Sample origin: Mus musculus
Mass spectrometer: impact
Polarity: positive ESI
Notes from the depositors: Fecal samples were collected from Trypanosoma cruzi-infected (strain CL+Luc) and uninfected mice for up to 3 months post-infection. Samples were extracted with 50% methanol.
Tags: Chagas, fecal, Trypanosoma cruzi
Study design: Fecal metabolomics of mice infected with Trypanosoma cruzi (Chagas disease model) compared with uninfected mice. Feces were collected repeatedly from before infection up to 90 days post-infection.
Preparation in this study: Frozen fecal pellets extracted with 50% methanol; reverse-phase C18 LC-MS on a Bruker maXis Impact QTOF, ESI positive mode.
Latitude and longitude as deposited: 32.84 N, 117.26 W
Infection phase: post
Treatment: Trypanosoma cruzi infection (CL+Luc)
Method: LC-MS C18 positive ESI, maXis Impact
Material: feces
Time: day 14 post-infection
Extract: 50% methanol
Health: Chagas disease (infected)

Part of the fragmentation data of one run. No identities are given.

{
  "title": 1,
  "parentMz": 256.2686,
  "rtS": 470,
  "mz": [256.2689, 252.9572, 116.1127, 102.0967, 88.0821],
  "intensity": [999, 51, 53, 145, 156]
}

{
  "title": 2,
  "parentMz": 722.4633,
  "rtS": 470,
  "mz": [722.4653, 693.4579, 621.4297, 609.3574, 563.3781, 551.3102, 435.2314, 389.2553, 255.1588, 233.1807, 186.1259, 177.1165, 175.1396, 157.1279, 118.0989, 117.0982, 103.0481, 99.0871],
  "intensity": [999, 29, 14, 14, 14, 14, 14, 14, 18, 37, 16, 14, 36, 18, 13, 57, 16, 16]
}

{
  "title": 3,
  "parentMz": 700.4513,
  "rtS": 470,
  "mz": [700.4519, 681.4114, 664.4396, 623.3562, 603.4178, 508.3122, 507.2867, 449.2445, 447.2949, 389.2568, 313.2016, 233.1760, 184.0775, 175.1391, 157.1282, 157.1079, 117.0963, 103.0448],
  "intensity": [999, 27, 14, 24, 15, 14, 15, 20, 19, 16, 15, 31, 31, 46, 31, 31, 76, 20]
}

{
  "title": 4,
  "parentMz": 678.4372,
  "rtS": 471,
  "mz": [678.4372, 675.4579, 642.9460, 313.2019, 291.2221, 255.1628, 233.1764, 186.1301, 175.1375, 131.0738, 117.0952, 103.0477],
  "intensity": [999, 15, 18, 19, 22, 16, 28, 22, 44, 24, 70, 18]
}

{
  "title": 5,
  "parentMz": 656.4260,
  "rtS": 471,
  "mz": [656.4250, 627.4210, 621.4231, 620.9167, 620.4187, 603.4088, 593.3507, 419.2312, 361.1866, 175.1374, 131.0763, 117.0967, 103.0457, 99.0854],
  "intensity": [999, 28, 28, 37, 32, 20, 20, 24, 21, 58, 36, 48, 34, 23]
}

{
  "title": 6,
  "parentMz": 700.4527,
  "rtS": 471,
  "mz": [700.4517, 681.4131, 671.4572, 623.3669, 565.3279, 507.2822, 449.2345, 391.1894, 389.2560, 313.2044, 233.1799, 184.0781, 175.1366, 157.1083, 131.0767, 117.0967, 103.0450, 87.0516],
  "intensity": [999, 15, 20, 17, 19, 15, 22, 18, 21, 17, 24, 33, 39, 23, 17, 72, 15, 18]
}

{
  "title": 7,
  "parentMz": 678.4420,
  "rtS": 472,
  "mz": [678.4385, 649.4326, 642.9215, 642.4143, 637.3766, 463.2542, 405.2147, 389.2550, 313.2008, 233.1791, 191.0961, 175.1379, 165.0875, 137.1126, 117.0972, 115.0815, 103.0452, 87.0525],
  "intensity": [999, 21, 14, 14, 15, 17, 14, 15, 27, 22, 14, 60, 15, 19, 44, 13, 13, 16]
}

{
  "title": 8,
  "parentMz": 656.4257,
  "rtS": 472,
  "mz": [656.4241, 627.9154, 627.4216, 620.9164, 596.3939, 593.3564, 535.3130, 477.2689, 389.2527, 361.1880, 313.2003, 291.2271, 255.1591, 186.1318, 175.1369, 157.1095, 131.0793, 117.0975],
  "intensity": [999, 13, 17, 30, 16, 12, 13, 23, 10, 12, 15, 11, 14, 15, 47, 13, 14, 34]
}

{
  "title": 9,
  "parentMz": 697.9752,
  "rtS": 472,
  "mz": [695.4728, 694.9650, 694.4669, 693.9728, 681.4017, 671.9517, 671.4428, 624.3578, 623.3599, 565.3188, 389.2516, 233.1813, 175.1383, 133.0899, 117.0975, 115.0829, 103.0447, 99.0856],
  "intensity": [328, 463, 999, 398, 400, 395, 496, 281, 370, 328, 398, 370, 781, 267, 828, 550, 318, 416]
}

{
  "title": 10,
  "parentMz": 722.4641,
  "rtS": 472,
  "mz": [722.4633, 693.4642, 667.3952, 609.3475, 551.2986, 447.2941, 435.2272, 377.1826, 313.2086, 233.1823, 186.1291, 175.1375, 157.1274, 157.1131, 117.0977, 103.0446],
  "intensity": [999, 19, 24, 19, 25, 25, 28, 23, 21, 26, 29, 46, 31, 30, 115, 18]
}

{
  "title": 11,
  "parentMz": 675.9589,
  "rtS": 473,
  "mz": [672.4537, 649.9353, 649.4377, 637.3801, 521.2960, 463.2589, 405.2123, 389.2528, 331.2160, 313.2029, 233.1796, 175.1380, 157.1294, 117.0972, 115.0817, 108.0943, 103.0455, 87.0487],
  "intensity": [502, 398, 514, 556, 440, 282, 435, 339, 266, 303, 499, 733, 286, 999, 296, 404, 467, 315]
}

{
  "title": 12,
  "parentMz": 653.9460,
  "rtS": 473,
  "mz": [651.3847, 627.9278, 627.4276, 593.3519, 535.3035, 477.2685, 419.2273, 389.2531, 361.1861, 331.2145, 233.1801, 186.1290, 175.1383, 157.1273, 157.1064, 117.0974, 108.0901, 103.0461],
  "intensity": [316, 271, 354, 381, 368, 435, 322, 297, 363, 289, 406, 325, 999, 282, 481, 871, 295, 289]
}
